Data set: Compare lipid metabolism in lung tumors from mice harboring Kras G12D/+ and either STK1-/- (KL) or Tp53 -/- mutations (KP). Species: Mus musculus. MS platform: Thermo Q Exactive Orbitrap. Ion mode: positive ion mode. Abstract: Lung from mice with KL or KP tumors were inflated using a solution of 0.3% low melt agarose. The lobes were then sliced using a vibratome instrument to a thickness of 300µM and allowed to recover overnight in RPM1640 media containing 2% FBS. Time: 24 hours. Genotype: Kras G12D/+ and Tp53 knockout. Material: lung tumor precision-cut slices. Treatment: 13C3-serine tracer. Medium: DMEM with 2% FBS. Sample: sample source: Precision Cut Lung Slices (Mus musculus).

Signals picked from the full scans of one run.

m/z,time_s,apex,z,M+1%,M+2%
594.546,830,9.3e6,1,35,9
930.825,832,9.2e6,-,-,-
662.572,833,9.1e7,1,45,10
645.546,833,2.1e7,1,41,8
892.679,833,1.4e7,1,50,-
740.677,833,1.2e7,1,45,-
667.527,833,9.6e6,1,42,9
924.802,834,8.5e7,1,63,-
620.562,834,5.1e7,1,42,9
950.818,834,1.7e7,1,73,29
872.771,835,1.9e8,1,60,19
927.813,835,1.4e8,1,57,24
625.517,835,8.4e6,1,40,-
638.572,835,8.5e7,1,45,9
603.535,835,6.9e7,1,45,8
877.726,835,9.8e6,1,64,20
868.680,836,1.6e7,1,59,-
643.528,837,8.5e6,1,45,-
634.614,839,1.0e7,1,45,11
579.535,839,8.8e6,1,36,-
648.629,839,5.1e7,1,68,54
616.603,839,9.1e6,1,45,12
796.740,840,3.4e7,1,62,15
593.599,840,1.6e7,1,35,7
688.588,840,1.0e7,1,41,12
794.688,842,7.2e7,1,61,31
834.680,842,2.3e7,1,60,29
632.634,842,1.2e7,1,55,25
812.699,843,2.3e8,1,60,31
646.577,843,1.9e7,1,39,10
629.551,843,1.1e7,1,42,10
631.603,843,1.8e7,1,38,8
803.702,844,1.3e7,1,64,35
596.566,845,1.7e7,1,42,9
838.713,845,1.3e7,1,63,22
681.619,845,8.4e6,1,47,12
815.701,847,1.4e9,1,55,20
1630.394,848,2.1e7,1,114,70
819.712,849,1.3e7,1,13,-
837.682,850,4.0e7,1,59,19
841.716,851,1.0e8,1,56,17
604.603,852,9.3e7,1,46,20
622.614,852,8.8e7,1,50,21
637.662,855,3.1e7,1,48,11
655.673,855,3.7e7,1,42,11
923.790,856,4.1e7,-,-,-
630.619,856,2.9e8,1,47,15
1318.234,857,8.4e6,1,96,53
648.629,858,3.2e8,1,49,15
670.611,858,2.6e7,1,51,-
633.628,858,8.3e6,1,16,-
922.787,858,6.4e7,-,-,-
814.714,860,2.9e7,-,-,-
666.619,860,1.0e7,1,49,14
614.572,861,4.7e7,1,46,9
579.535,861,9.3e7,1,41,7
619.528,861,8.7e6,1,36,8
766.692,862,1.3e7,1,53,16
537.525,865,6.0e7,1,38,7
555.535,865,4.4e7,1,38,7
572.562,865,3.1e7,1,40,7
577.517,865,9.3e6,1,43,-
840.708,865,1.8e7,-,-,-
770.681,866,1.5e7,1,61,19
844.679,867,1.3e7,1,51,8
973.805,868,8.5e6,1,37,12
817.716,870,1.2e8,1,66,50
624.629,870,3.9e7,-,-,-
674.645,870,3.7e7,1,46,14
626.636,870,3.6e7,1,33,8
625.633,870,3.0e7,-,-,-
656.634,870,2.6e7,1,50,16
972.802,870,1.2e7,-,-,-
641.591,870,1.1e7,1,23,-
640.588,872,2.4e7,-,-,-
605.551,873,2.4e7,1,43,9
668.656,873,2.2e7,1,45,-
852.648,873,1.6e7,1,54,20
598.577,875,1.1e7,1,40,9
563.540,875,1.0e7,1,39,-
581.551,875,9.9e6,1,38,8
650.645,877,1.0e8,1,67,55
829.716,877,4.4e7,1,55,19
906.791,877,1.3e7,-,-,-
646.577,879,1.0e7,1,43,-
636.629,879,4.5e7,1,49,15
618.619,879,4.3e7,1,49,16
894.695,879,2.6e7,1,53,-
907.794,879,8.6e6,-,-,-
672.593,879,8.6e6,1,50,10
856.776,880,4.1e7,1,61,-
929.827,880,3.7e7,1,59,31
899.790,882,7.3e7,-,-,-
926.818,882,4.0e7,-,-,-
870.696,884,1.8e7,1,55,16
876.802,888,2.0e8,1,62,23
903.811,888,1.9e8,1,60,20
822.755,888,1.6e8,1,57,16
898.783,888,1.3e8,-,-,-
954.831,888,1.6e7,-,-,-
908.767,888,9.4e6,1,59,20
840.729,893,4.0e7,1,60,20
953.828,893,2.6e7,-,-,-
862.711,893,1.4e7,1,58,25
822.720,893,1.1e7,1,64,27
906.821,893,9.8e6,-,-,-
900.801,897,2.3e8,1,64,25
950.817,897,3.9e7,-,-,-
1440.992,897,8.4e6,1,77,39
905.757,898,9.6e6,-,-,-
948.802,899,1.1e7,-,-,-
896.771,899,3.5e8,1,64,-
901.727,901,1.6e7,1,65,-
638.645,901,9.3e6,1,65,63
951.821,902,2.4e7,-,-,-
866.724,903,1.4e7,1,57,-
843.732,904,1.0e8,1,55,18
792.708,904,4.2e7,1,54,15
1322.265,908,1.2e7,1,101,71
672.627,909,2.2e7,1,52,-
1300.283,909,1.5e7,1,104,67
650.645,910,4.6e8,1,52,24
632.634,910,4.4e8,1,50,23
658.650,913,3.5e7,1,50,14
599.504,913,1.9e7,1,42,8
1449.981,913,1.4e7,1,83,40
1468.011,913,1.3e7,1,52,-
676.660,914,4.6e7,1,50,15
1467.008,915,1.4e7,-,-,-
846.695,916,1.2e7,1,55,14
830.664,916,1.1e7,1,57,21
868.741,916,9.3e6,1,71,24
885.801,920,1.3e7,-,-,-
899.789,921,2.1e7,-,-,-
607.566,923,1.3e7,1,41,8
881.818,923,5.5e7,1,28,-
876.803,924,2.3e8,1,62,26
879.812,925,2.6e8,1,57,-
882.791,925,4.1e7,1,66,22
916.739,925,2.0e7,1,72,22
872.713,925,1.4e7,1,54,18
881.758,925,1.0e7,1,53,-
884.767,925,1.2e7,1,55,-
565.556,927,1.4e7,1,42,8
583.566,927,1.1e7,1,38,7
600.593,927,9.6e6,1,37,9
943.758,928,9.7e6,-,-,-
942.755,930,1.5e7,-,-,-
652.661,932,1.5e8,-,-,-
654.667,932,1.4e8,1,37,8
653.664,932,1.2e8,-,-,-
785.739,932,2.9e7,1,52,15
842.724,934,1.9e7,-,-,-
678.676,938,8.5e6,-,-,-
949.805,939,9.5e6,-,-,-
893.743,939,3.2e7,-,-,-
892.739,942,5.0e7,-,-,-
877.726,942,2.0e7,1,60,18
664.660,942,2.0e7,1,52,18
646.650,942,1.7e7,1,50,15
948.802,942,1.4e7,-,-,-
894.749,942,9.8e6,-,-,-
972.802,943,2.6e7,1,69,-
922.728,943,8.3e6,1,58,18
927.742,943,8.2e6,1,59,-
872.771,945,3.7e8,1,62,20
924.793,946,2.8e7,-,-,-
956.846,946,8.2e6,-,-,-
922.786,948,1.3e8,1,66,-
1451.997,949,9.1e6,1,87,44
599.504,949,8.8e6,1,37,-
818.724,950,4.7e7,1,57,17
1469.023,951,1.1e7,1,92,45
1016.771,951,9.4e6,1,81,28
930.831,952,4.8e7,1,38,11
929.827,958,8.4e7,-,-,-
976.833,958,2.4e7,1,72,36
928.824,959,3.7e7,-,-,-
979.843,959,1.0e7,-,-,-
931.773,959,8.4e6,-,-,-
926.817,960,1.4e8,1,66,-
854.760,960,9.8e6,1,61,20
942.755,963,3.1e7,1,65,24
850.777,966,9.1e7,-,-,-
851.780,968,1.9e7,-,-,-
848.771,969,5.0e8,1,60,-
853.725,969,2.0e7,-,-,-
854.729,971,1.2e7,-,-,-
868.739,972,7.5e7,1,61,19
928.776,975,8.7e6,1,67,23
678.676,975,6.6e7,-,-,-
660.666,977,5.4e7,1,49,17
679.680,977,3.3e7,1,36,9
992.771,981,6.6e7,1,74,26
907.834,981,2.7e7,1,29,-
636.666,981,1.5e7,1,40,11
919.758,981,4.7e7,1,34,-
918.755,985,7.2e7,-,-,-
906.831,985,6.8e7,-,-,-
908.807,985,3.6e7,1,64,-
